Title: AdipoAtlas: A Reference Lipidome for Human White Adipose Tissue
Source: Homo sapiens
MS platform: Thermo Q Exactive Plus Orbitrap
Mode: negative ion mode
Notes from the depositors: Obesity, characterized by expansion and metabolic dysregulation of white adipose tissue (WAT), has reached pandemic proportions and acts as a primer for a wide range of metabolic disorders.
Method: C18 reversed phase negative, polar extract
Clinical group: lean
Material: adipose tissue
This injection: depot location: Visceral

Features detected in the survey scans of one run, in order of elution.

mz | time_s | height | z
228.160 | 75 | 4.4e4 | -
424.955 | 75 | 4.2e4 | -
283.155 | 75 | 3.4e4 | -
209.039 | 75 | 1.8e5 | -
225.113 | 75 | 8.9e4 | -
215.129 | 75 | 7.4e4 | -
237.113 | 75 | 3.4e4 | -
209.085 | 76 | 4.7e4 | -
197.118 | 76 | 4.6e4 | -
183.103 | 76 | 2.5e5 | -
213.074 | 76 | 1.3e5 | -
227.129 | 76 | 1.0e5 | -
203.129 | 76 | 6.0e4 | -
239.129 | 76 | 6.0e4 | -
189.017 | 76 | 4.2e4 | -
138.020 | 77 | 6.6e5 | 1
168.030 | 77 | 5.7e4 | -
194.987 | 77 | 3.2e4 | -
228.010 | 78 | 4.2e4 | -
191.932 | 78 | 4.5e4 | -
150.002 | 79 | 1.2e5 | -
209.095 | 79 | 7.8e4 | -
360.828 | 79 | 7.6e4 | -
358.831 | 79 | 7.2e4 | -
112.999 | 79 | 7.0e4 | -
362.826 | 79 | 5.0e4 | -
242.176 | 79 | 1.1e6 | 1
132.868 | 79 | 1.0e6 | -
223.055 | 79 | 5.9e5 | 1
102.949 | 79 | 4.2e5 | -
159.103 | 79 | 4.0e5 | 1
320.953 | 79 | 7.5e4 | -
310.164 | 79 | 6.3e4 | -
322.951 | 79 | 5.3e4 | -
160.976 | 79 | 4.5e4 | -
173.118 | 80 | 3.9e5 | 1
185.118 | 80 | 1.5e5 | -
326.830 | 80 | 3.4e4 | -
146.939 | 81 | 1.1e6 | -
162.026 | 81 | 1.5e5 | -
230.766 | 81 | 1.2e5 | -
304.959 | 81 | 9.4e4 | -
165.979 | 81 | 7.7e4 | -
269.001 | 81 | 7.6e4 | -
472.834 | 81 | 7.3e4 | -
312.991 | 81 | 7.3e4 | -
159.887 | 81 | 6.3e4 | -
420.849 | 81 | 4.1e4 | -
225.050 | 81 | 3.6e4 | -
170.090 | 81 | 3.2e4 | -
141.092 | 82 | 7.0e4 | -
332.860 | 82 | 3.3e4 | -
400.859 | 82 | 4.3e4 | -
329.233 | 82 | 4.2e4 | -
191.929 | 82 | 3.7e4 | -
398.862 | 82 | 3.3e4 | -
300.963 | 83 | 6.9e5 | 1
152.035 | 83 | 2.3e5 | 1
310.992 | 83 | 1.7e5 | 1
232.764 | 83 | 1.2e5 | -
336.859 | 83 | 9.7e4 | -
144.943 | 83 | 9.3e4 | -
234.761 | 83 | 8.4e4 | -
204.062 | 83 | 3.4e4 | -
267.002 | 83 | 1.8e5 | -
199.134 | 83 | 1.8e5 | -
443.831 | 83 | 4.9e4 | -
375.843 | 83 | 4.9e4 | -
190.888 | 83 | 4.0e4 | -
147.939 | 83 | 3.6e4 | -
125.097 | 84 | 6.3e4 | -
145.931 | 85 | 4.1e4 | -
169.087 | 86 | 2.4e5 | -
171.103 | 86 | 4.0e5 | 1
135.902 | 86 | 4.6e4 | -
217.144 | 87 | 5.5e4 | -
321.117 | 87 | 3.5e4 | -
103.920 | 88 | 7.6e4 | -
308.864 | 88 | 4.8e4 | -
223.902 | 88 | 4.0e4 | -
153.912 | 88 | 3.6e4 | -
189.871 | 88 | 8.5e4 | -
237.070 | 88 | 6.9e4 | -
264.872 | 88 | 3.3e4 | -
187.134 | 89 | 1.1e5 | -
249.153 | 89 | 4.7e4 | -
115.076 | 89 | 4.2e4 | -
280.192 | 89 | 5.0e4 | -
123.902 | 90 | 1.3e5 | -
352.854 | 91 | 3.2e4 | -
213.873 | 93 | 5.3e4 | -
202.929 | 93 | 3.3e4 | -
199.899 | 93 | 9.1e4 | -
166.051 | 94 | 7.3e4 | -
289.069 | 94 | 9.8e4 | -
118.927 | 94 | 5.7e4 | -
129.867 | 94 | 4.0e4 | -
395.005 | 95 | 3.3e4 | -
150.983 | 95 | 2.8e5 | -
197.902 | 95 | 2.7e5 | -
297.107 | 95 | 2.7e5 | 1
125.899 | 95 | 4.9e4 | -
225.897 | 96 | 5.5e5 | -
173.926 | 96 | 4.3e5 | -
187.874 | 96 | 1.4e5 | -
211.134 | 96 | 7.3e4 | -
163.847 | 96 | 5.9e4 | -
157.863 | 96 | 4.7e4 | -
148.919 | 96 | 4.7e4 | -
228.960 | 96 | 6.5e4 | -
117.929 | 97 | 2.1e5 | -
233.931 | 97 | 5.5e4 | -
231.871 | 97 | 3.9e4 | -
209.834 | 98 | 1.1e5 | -
219.863 | 98 | 8.2e4 | -
221.842 | 98 | 3.8e4 | -
134.988 | 98 | 7.7e4 | -
215.868 | 99 | 7.5e5 | 1
125.873 | 100 | 3.7e5 | -
239.903 | 100 | 6.4e4 | -
152.978 | 100 | 6.3e4 | -
197.808 | 100 | 5.0e4 | -
179.936 | 100 | 4.8e4 | -
290.197 | 100 | 4.0e4 | -
207.931 | 100 | 5.7e5 | -
127.870 | 100 | 2.5e5 | -
227.894 | 100 | 1.9e5 | -
146.923 | 100 | 1.1e5 | -
229.874 | 100 | 8.4e4 | -
161.850 | 100 | 6.4e4 | -
207.103 | 100 | 5.1e4 | -
213.150 | 100 | 3.6e4 | -
295.091 | 100 | 3.4e4 | -
129.936 | 101 | 1.5e5 | -
339.074 | 101 | 6.0e4 | -
122.894 | 101 | 5.8e4 | -
163.941 | 101 | 7.0e4 | -
388.207 | 102 | 3.9e4 | -
235.926 | 103 | 7.0e5 | -
291.070 | 103 | 3.5e4 | -
196.885 | 104 | 5.2e4 | -
205.936 | 104 | 3.9e4 | -
193.087 | 104 | 9.3e4 | 1
173.118 | 105 | 3.0e5 | -
229.144 | 106 | 7.4e4 | -
359.871 | 106 | 4.0e4 | -
253.145 | 106 | 9.4e4 | -
338.859 | 106 | 5.7e4 | -
288.937 | 106 | 4.9e4 | -
159.860 | 106 | 3.6e4 | -
291.884 | 106 | 3.6e4 | -
295.155 | 106 | 3.4e4 | -
135.031 | 108 | 4.8e4 | -
217.865 | 109 | 5.1e5 | -
205.840 | 109 | 3.4e5 | -
268.868 | 109 | 3.5e4 | -
114.934 | 110 | 9.5e4 | -
174.926 | 110 | 5.6e4 | -
261.851 | 110 | 3.2e4 | -
177.092 | 111 | 4.2e4 | -
144.923 | 112 | 2.0e5 | -
231.932 | 112 | 1.8e5 | -
192.929 | 112 | 1.3e5 | -
163.897 | 112 | 1.0e5 | -
307.856 | 112 | 8.2e4 | -
176.962 | 112 | 6.3e4 | -
261.107 | 112 | 5.0e4 | -
184.916 | 112 | 4.5e4 | -
165.894 | 112 | 4.0e4 | -
207.837 | 112 | 3.3e5 | -
134.895 | 112 | 1.1e5 | -
194.924 | 112 | 5.7e4 | -
195.811 | 112 | 4.1e4 | -
365.090 | 112 | 3.6e4 | -
288.937 | 114 | 5.0e4 | -
113.926 | 114 | 4.0e4 | -
160.957 | 115 | 6.2e4 | -
293.087 | 115 | 8.5e4 | 1
288.937 | 115 | 4.8e4 | -
162.954 | 115 | 4.0e4 | -
201.150 | 118 | 4.6e4 | -
136.892 | 118 | 4.3e4 | -
427.859 | 118 | 3.9e4 | -
246.886 | 118 | 3.8e4 | -
119.907 | 119 | 5.6e4 | -
214.051 | 120 | 4.2e4 | -
610.292 | 121 | 1.2e5 | -
611.296 | 123 | 4.1e4 | -
236.105 | 123 | 3.6e5 | -
293.167 | 124 | 4.9e4 | -
267.160 | 126 | 4.7e4 | -
295.183 | 126 | 1.2e5 | -
293.167 | 126 | 7.1e4 | -
207.139 | 128 | 6.2e4 | -
223.134 | 128 | 4.8e4 | -
497.138 | 129 | 8.0e4 | -
337.183 | 129 | 3.7e4 | -
211.134 | 129 | 9.7e4 | -
391.074 | 129 | 3.3e4 | -
377.137 | 130 | 4.9e4 | -
